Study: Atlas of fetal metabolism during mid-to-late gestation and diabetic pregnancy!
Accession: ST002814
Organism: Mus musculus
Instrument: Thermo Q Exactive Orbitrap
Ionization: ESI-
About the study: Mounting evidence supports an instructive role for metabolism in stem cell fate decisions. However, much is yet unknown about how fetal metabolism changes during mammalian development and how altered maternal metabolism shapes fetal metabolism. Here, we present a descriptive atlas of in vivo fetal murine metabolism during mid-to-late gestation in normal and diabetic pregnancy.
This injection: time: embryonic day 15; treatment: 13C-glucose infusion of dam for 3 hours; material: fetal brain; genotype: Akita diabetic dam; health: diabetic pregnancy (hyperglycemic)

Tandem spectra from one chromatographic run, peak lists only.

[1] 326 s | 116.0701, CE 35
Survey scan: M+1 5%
59.0123:3  60.9915:2  71.0122:1  72.9681:1  72.9913:1  73.0279:1  86.9685:1  116.0700:100

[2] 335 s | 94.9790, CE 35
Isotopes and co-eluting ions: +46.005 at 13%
76.9684:100  94.9789:56

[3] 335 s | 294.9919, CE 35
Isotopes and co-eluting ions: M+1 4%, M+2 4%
57.0331:4  83.0123:27  111.0071:100  120.9752:54  124.0058:5  129.0174:25  138.9858:89  144.9940:17
155.0140:97  166.0524:4  170.9914:6  188.9847:43  189.0007:7  232.9917:49

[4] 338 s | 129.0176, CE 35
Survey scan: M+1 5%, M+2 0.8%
55.0174:3  57.0330:37  58.9923:19  67.0173:100  68.9941:14  83.0121:7  85.0236:3  85.0276:15
112.9925:2  129.0175:11

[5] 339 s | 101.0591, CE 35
56.9943:100  60.9915:49  73.0278:3  99.0411:4  101.0591:84

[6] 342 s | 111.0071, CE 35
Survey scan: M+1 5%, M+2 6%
56.9747:9  57.0398:7  66.0333:13  68.9942:100  73.9185:9  95.0125:9

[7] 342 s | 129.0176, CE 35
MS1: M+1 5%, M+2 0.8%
59.0120:3  67.0174:4  70.0281:4  87.0435:10  88.0387:100  89.0422:3  102.0182:3

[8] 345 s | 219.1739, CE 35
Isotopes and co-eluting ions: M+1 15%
84.0437:1  96.0437:1  114.0541:1  219.1740:100

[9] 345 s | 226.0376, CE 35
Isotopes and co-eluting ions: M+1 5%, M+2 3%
79.9556:8  80.9635:12  136.0056:5  166.0162:100  226.0377:6

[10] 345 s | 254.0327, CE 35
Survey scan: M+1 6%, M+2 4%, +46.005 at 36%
61.9868:100  79.9556:13  80.9635:13  106.9787:3  124.0058:5  136.0056:25  138.0213:6  162.0213:21
166.0530:4  178.0161:28  182.0110:8  192.0318:29  206.0113:7  254.0326:35

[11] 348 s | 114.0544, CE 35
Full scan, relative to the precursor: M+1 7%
66.0333:2  71.0121:1  86.0232:1  112.0390:1  114.0544:100

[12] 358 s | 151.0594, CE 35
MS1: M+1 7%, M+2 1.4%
57.0480:34  71.0124:73  72.0156:100  78.9573:99  79.9557:57  80.9635:61  89.0228:79  90.0261:80
102.0262:99  116.9177:38  119.0239:38  122.0362:46  148.0408:44

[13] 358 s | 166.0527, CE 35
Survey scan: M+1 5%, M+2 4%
68.9942:6  79.9557:37  80.9635:4  124.0055:2  136.0058:1  166.0527:100

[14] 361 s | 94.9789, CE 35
76.9684:100  94.9789:55

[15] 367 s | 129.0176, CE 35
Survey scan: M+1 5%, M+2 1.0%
55.0171:3  57.0330:47  58.9923:43  67.0173:100  68.9941:42  71.0122:6  83.0121:6  85.0279:21
99.0069:4  111.0068:3  129.0173:13

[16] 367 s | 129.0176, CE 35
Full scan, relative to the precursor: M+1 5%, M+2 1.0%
55.0066:3  59.0122:5  70.0283:20  72.9914:14  75.0069:3  84.9787:2  85.0278:3  85.0642:3
86.0231:10  87.0435:11  88.0388:100  88.9918:2  89.0419:3  114.0180:74

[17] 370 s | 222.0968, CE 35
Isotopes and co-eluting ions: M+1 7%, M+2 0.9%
57.0331:10  59.0123:10  59.9838:12  60.9916:100  71.0123:14  73.0279:38  83.0122:5  84.0437:3
87.0070:7  101.0227:33  130.0492:11

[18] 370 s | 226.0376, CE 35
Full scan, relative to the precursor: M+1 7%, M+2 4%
79.9556:8  80.9635:12  124.0056:20  136.0054:4  166.0163:100  196.0272:5  226.0376:4

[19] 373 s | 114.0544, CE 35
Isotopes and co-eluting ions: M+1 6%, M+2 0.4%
66.0332:2  71.0121:2  86.0229:1  112.0385:1  114.0544:100

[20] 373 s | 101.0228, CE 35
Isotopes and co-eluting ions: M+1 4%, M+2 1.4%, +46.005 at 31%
56.9943:100  57.0331:12  60.9915:56  71.0125:4  73.0279:5  83.0124:4  99.0413:4  101.0229:6

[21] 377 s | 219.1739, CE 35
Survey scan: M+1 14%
60.9915:8  74.0231:1  84.0437:1  99.0434:1  102.0543:1  116.0702:1  128.0702:1  135.0281:1
142.0492:1  157.0105:1  160.0598:4  175.0202:1  219.1741:100

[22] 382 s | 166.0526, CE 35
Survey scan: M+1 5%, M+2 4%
68.9941:7  79.9557:34  80.9635:3  96.0186:3  124.0135:18  142.0241:1  166.0526:100

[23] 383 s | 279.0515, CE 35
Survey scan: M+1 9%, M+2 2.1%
61.0087:13  71.0122:2  99.0071:62  101.0034:10  117.0175:2  135.0281:4  143.0139:5  161.0246:64
201.0194:4  219.0308:3  279.0516:100

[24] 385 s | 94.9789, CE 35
76.9684:100  94.9789:58

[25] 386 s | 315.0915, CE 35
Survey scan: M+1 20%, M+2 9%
75.0071:16  89.0228:4  135.0281:100

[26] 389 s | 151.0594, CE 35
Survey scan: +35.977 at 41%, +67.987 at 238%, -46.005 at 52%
56.9470:49  78.9573:100  92.9265:71  94.9232:83

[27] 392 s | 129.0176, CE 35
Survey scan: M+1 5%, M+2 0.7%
55.0175:3  57.0330:42  58.9923:49  67.0173:100  68.0489:3  68.9941:47  71.0123:5  73.0282:3
74.0230:4  83.0123:6  85.0279:72  99.0073:5  111.0072:3  129.0171:18

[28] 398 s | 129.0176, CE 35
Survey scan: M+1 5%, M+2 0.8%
59.0125:41  69.0524:37  70.0559:96  71.0123:22  73.0280:27  74.0233:73  85.0280:26  87.0438:100
87.0548:61  88.0390:45  104.8570:23  112.0394:42

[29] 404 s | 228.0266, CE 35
57.0331:8  71.0122:16  74.0231:8  85.0278:10  88.0387:7  99.0070:13  111.0072:42  112.0103:19
112.9864:100  113.9897:46  129.0177:17  132.0282:28  142.9967:21  173.0073:12

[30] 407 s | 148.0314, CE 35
56.8925:13  59.0122:85  71.0124:100  72.9914:27  79.9555:17  85.0275:19  89.0228:42  133.9655:18

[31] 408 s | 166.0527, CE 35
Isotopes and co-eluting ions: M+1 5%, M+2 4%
68.9941:8  79.9557:35  79.9757:1  80.9635:3  122.0312:1  124.0135:1  166.0526:100

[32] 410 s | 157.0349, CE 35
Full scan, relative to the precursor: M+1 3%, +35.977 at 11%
51.9979:18  72.0076:100  88.0391:32  95.0487:32  97.0642:39  115.0752:55  116.0337:32  133.8772:20

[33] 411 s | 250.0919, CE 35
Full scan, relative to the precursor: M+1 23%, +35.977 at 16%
59.0123:4  66.0333:4  68.0490:67  71.0122:5  73.0278:7  88.0387:26  89.0226:6  92.0487:6
109.0278:4  110.0596:16  120.0107:3  124.0059:5  130.0492:100  166.0524:4

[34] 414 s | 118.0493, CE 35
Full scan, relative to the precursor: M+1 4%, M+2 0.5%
72.0075:95  74.0231:100  118.0492:41

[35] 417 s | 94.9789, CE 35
76.9683:100  94.9789:57

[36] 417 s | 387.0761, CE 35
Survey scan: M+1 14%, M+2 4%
75.0071:15  87.0070:3  89.0228:3  129.0177:7  177.0388:17  195.0494:100

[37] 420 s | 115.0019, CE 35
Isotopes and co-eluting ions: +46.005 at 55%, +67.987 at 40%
59.0123:6  60.9916:2  71.0123:2  72.0075:98  73.0278:4  74.0231:100

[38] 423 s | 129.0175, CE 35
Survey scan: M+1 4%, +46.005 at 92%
57.0330:14  58.9924:28  67.0173:42  68.0490:6  68.9941:23  71.0121:9  73.0278:5  83.0121:5
84.0439:7  85.0278:12  88.0388:100  111.0070:5  112.0387:5  129.0175:5

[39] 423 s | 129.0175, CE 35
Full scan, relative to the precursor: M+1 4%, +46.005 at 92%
59.0124:12  71.0123:15  73.0280:7  74.8766:8  85.0279:28  85.0472:15  87.0435:31  88.0387:45
89.0420:100  90.0431:7  99.0469:7  113.0227:13

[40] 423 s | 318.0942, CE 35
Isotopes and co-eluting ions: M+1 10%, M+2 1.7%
60.9915:25  78.9573:50  96.9678:9  122.9837:4  124.9991:35  126.0012:3  152.9941:27  167.0097:5
171.0046:100  181.0255:6  182.0569:13  197.0203:28  226.0473:11  256.0943:3

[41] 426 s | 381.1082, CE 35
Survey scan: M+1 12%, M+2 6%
79.9556:4  124.0056:100

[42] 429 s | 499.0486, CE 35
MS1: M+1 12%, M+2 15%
124.0055:100

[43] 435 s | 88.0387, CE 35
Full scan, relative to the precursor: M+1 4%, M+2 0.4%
88.0141:1  88.0388:100  88.0607:2

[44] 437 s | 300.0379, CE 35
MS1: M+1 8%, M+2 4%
71.0122:4  79.9556:5  87.0071:3  115.0019:17  124.0056:100  175.0230:25

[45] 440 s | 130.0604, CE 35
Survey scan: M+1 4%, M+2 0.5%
88.0387:100  89.0420:2

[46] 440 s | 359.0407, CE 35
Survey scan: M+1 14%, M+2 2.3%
61.0087:3  83.0122:12  85.0278:5  95.0121:18  111.0071:6  113.0227:4  115.0020:6  139.0019:22
139.0182:5  157.0126:7  175.0231:15  201.0195:100  219.0305:4  359.0413:4

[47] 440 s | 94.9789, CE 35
76.9684:100  94.9789:57

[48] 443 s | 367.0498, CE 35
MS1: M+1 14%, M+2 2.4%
57.0331:6  59.0123:6  71.0122:21  83.0121:4  85.0278:6  87.0071:45  89.0228:4  101.0227:13
111.0072:4  115.0020:71  124.0057:2  129.0176:12  147.0282:4  175.0231:100

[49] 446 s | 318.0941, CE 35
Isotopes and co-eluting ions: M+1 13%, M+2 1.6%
60.9915:24  78.9573:49  96.9679:8  122.9834:4  124.0056:4  124.9991:35  126.0015:7  152.9941:24
167.0095:4  171.0046:100  181.0254:6  182.0571:11  197.0205:27  226.0474:10

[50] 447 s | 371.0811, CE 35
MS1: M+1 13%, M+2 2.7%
59.0122:2  71.0122:8  75.0071:19  87.0071:8  99.0070:5  115.0020:29  129.0175:18  159.0283:14
175.0231:48  177.0387:4  195.0494:100

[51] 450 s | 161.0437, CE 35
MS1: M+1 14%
58.0365:6  59.0124:5  59.0398:6  71.0121:11  79.9560:6  85.0279:5  96.9648:9  100.0465:9
101.0231:4  101.0502:17  103.0023:9  124.0056:100  143.0331:5  152.9694:10

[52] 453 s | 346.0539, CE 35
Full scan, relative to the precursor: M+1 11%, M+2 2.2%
78.9574:100  96.9679:34  134.0454:15  138.9783:2  150.9785:4  210.9998:3  346.0538:3

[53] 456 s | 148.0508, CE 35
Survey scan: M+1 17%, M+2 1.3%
59.0123:15  71.0123:16  72.9913:3  74.0223:2  85.0279:3  89.0228:12  103.0577:6  104.0610:100
105.0644:67  131.0438:74  132.0469:18  132.1431:2

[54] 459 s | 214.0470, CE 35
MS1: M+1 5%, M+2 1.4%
78.9574:61  140.0100:100  152.9941:24  171.0048:2  214.0471:39

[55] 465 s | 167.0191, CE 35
68.9941:100  74.0223:3  78.9574:49  79.9557:46  80.9635:22  81.9516:4  82.9593:3  89.0412:4
95.9600:6  96.9681:3  100.0385:13  118.0395:3  137.0092:10  167.0194:7

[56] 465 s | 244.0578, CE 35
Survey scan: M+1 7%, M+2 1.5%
60.9916:62  78.9574:100  95.9601:30  96.9679:71  122.9836:27  138.9783:4  152.0101:20

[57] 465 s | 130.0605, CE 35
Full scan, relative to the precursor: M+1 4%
62.9626:4  70.0282:4  88.0388:100  95.0234:2  113.0340:7  114.0181:12

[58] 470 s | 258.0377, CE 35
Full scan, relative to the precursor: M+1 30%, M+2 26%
74.0228:2  78.9574:5  102.0543:25  110.9839:6  128.0335:31  142.0136:3  146.0442:100  154.0493:4
214.0691:2  244.2613:2

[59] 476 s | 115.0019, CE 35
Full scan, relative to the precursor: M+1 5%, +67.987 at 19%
59.0123:18  60.9915:81  71.0121:13  71.0486:9  72.0074:33  72.9680:25  73.0279:100  74.0231:35
99.0068:8

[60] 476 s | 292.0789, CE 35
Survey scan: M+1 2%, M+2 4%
79.9556:6  80.9635:8  124.0056:5  137.0090:3  168.0229:100

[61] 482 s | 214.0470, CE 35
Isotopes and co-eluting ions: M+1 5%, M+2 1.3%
78.9574:60  140.0100:100  152.9942:24  214.0471:36

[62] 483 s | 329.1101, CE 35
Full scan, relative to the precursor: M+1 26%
102.0543:30  128.0335:34  146.0441:100

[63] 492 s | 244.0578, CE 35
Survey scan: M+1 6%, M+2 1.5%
60.9916:62  78.9574:100  95.9601:30  96.9679:74  122.9835:29  138.9784:5  152.0102:23

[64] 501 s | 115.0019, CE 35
60.9915:6  71.0122:2  72.0075:2  72.9680:3  73.0279:100  74.0312:8  99.0072:8

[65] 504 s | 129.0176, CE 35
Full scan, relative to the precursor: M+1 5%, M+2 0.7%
71.0123:11  87.0435:4  88.0388:100  89.0420:2  114.0180:6  115.0020:28

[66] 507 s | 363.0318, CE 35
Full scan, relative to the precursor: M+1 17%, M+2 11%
57.0331:23  71.0123:5  78.9574:23  83.0122:6  85.0279:10  87.0071:100  89.0228:5  96.9678:6
101.0228:15  111.0071:10  129.0175:29  147.0283:16  171.0050:24  191.0179:6

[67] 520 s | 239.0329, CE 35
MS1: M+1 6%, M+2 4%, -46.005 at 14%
79.9556:3  124.0056:100  223.0273:2

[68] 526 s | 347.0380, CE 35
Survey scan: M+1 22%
78.9574:100  96.9680:42  135.0295:20  138.9780:4  150.9790:5  192.9891:2  210.9999:5  347.0393:3

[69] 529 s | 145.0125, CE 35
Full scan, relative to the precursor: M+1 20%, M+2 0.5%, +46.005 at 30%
56.9942:3  57.0331:9  71.0122:2  73.0278:16  83.0119:2  101.0227:100  102.0261:8  102.0542:4
128.0333:3  145.0127:11

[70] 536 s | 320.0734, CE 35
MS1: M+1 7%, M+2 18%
71.0122:3  72.0156:6  78.9574:100  96.9679:52  116.0053:3  138.9783:10  140.0099:6  142.0149:3
186.0439:3  187.0402:17  188.0440:5  204.0548:8  205.0511:50  206.0544:17

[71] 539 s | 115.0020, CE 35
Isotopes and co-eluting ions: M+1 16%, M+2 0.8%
71.0122:100  72.0155:5  115.0020:9

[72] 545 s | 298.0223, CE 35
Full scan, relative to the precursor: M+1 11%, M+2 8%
78.9573:68  86.0235:26  88.0387:72  96.9680:31  102.0530:25  124.0055:52  126.0014:83  129.0163:30
130.0606:72  162.0477:36  180.0579:100

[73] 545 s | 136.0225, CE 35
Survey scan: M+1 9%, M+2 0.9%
73.0189:27  73.9948:5  74.0224:15  74.9982:5  75.0070:3  76.0105:2  78.9573:4  91.0294:4
92.0328:3  109.9403:4  118.0120:100  119.0153:6  136.0224:40

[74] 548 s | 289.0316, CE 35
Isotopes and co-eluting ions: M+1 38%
78.9574:18  87.0072:4  96.9679:100  138.9784:4  198.9996:5

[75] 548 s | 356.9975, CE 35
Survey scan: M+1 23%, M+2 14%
78.9574:27  96.9679:100  138.9784:7  168.9890:5  198.9997:4  259.0210:17

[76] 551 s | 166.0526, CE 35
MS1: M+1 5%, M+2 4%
68.9941:18  78.9573:2  79.9556:34  80.9634:3  122.0310:2  166.0526:100

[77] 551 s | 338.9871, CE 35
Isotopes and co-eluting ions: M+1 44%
51.9445:5  52.0667:5  78.9574:100  96.9678:26  168.9890:58  294.7922:8

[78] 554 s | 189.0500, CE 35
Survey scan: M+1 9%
68.0490:4  71.0121:12  73.0391:100  74.0231:62  88.0388:54  101.0704:8  112.0388:13  114.0181:4
115.0019:29  127.0497:4  145.0602:49  146.0446:5  171.0391:6  189.0499:16

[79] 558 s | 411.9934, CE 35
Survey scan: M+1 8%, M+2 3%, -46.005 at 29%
88.9864:13  124.0057:26  152.0008:3  179.9956:7  182.0113:17  224.0221:23  242.0327:100  270.0276:3

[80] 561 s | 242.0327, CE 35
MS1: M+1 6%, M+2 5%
60.9915:52  74.0231:37  78.9574:100  95.9601:14  96.9680:64  122.9837:19  124.0057:14  126.0017:28
126.0093:7  136.9382:6  146.0079:9  152.0100:16  194.0802:6  215.1176:6

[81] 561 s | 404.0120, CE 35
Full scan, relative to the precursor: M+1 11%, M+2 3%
79.9555:6  106.9791:4  124.0056:100  152.0006:89  195.9905:11

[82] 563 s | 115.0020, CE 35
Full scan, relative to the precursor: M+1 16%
68.9941:4  71.0122:100  71.0486:4  72.0156:6  115.0020:8

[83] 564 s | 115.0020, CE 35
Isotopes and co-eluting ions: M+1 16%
58.8896:7  59.0123:16  60.9915:82  72.0072:13  72.0156:17  72.9683:28  73.0191:18  73.0279:100
74.0231:9  74.9925:25  76.0339:8  98.9749:7  99.9244:35

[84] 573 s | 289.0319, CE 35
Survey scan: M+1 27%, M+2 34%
78.9576:17  95.0232:3  96.9678:100  115.0019:4  131.0809:13  132.0284:17  156.0760:5  173.1029:4
198.9989:5  211.0717:4  229.0813:5  236.9452:3

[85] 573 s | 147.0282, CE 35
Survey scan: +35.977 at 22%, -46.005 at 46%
85.0280:52  87.0071:86  129.0179:71  129.0375:42  147.0281:100

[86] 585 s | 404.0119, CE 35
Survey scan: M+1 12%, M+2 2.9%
78.9574:4  79.9555:6  106.9790:4  124.0056:100  152.0006:88  158.9239:3  195.9905:12

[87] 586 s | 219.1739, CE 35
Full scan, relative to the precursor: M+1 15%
78.9574:1  219.1741:100

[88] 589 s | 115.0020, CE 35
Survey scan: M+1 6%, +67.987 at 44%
59.0123:5  61.0342:3  64.9867:3  68.9942:10  71.0123:100  71.0486:7  82.0465:3  82.0684:3
115.0020:13

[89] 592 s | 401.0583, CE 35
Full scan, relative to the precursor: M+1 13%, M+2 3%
58.0283:6  96.0074:52  96.9584:13  96.9914:3  102.0543:2  128.0336:100  146.0442:26  155.0445:14
182.0442:25  226.0343:12  285.0715:20

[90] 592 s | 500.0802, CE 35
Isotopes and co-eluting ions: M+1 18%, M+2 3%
79.9555:5  106.9790:5  124.0056:100  152.0006:95  195.9905:13

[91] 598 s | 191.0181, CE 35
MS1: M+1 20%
57.0329:7  71.0123:6  85.0278:25  87.0071:100  88.0105:4  101.0225:7  102.0547:5  103.0578:7
111.0071:73  112.0104:9  129.0177:11  129.0373:6  147.0482:4  191.0186:6
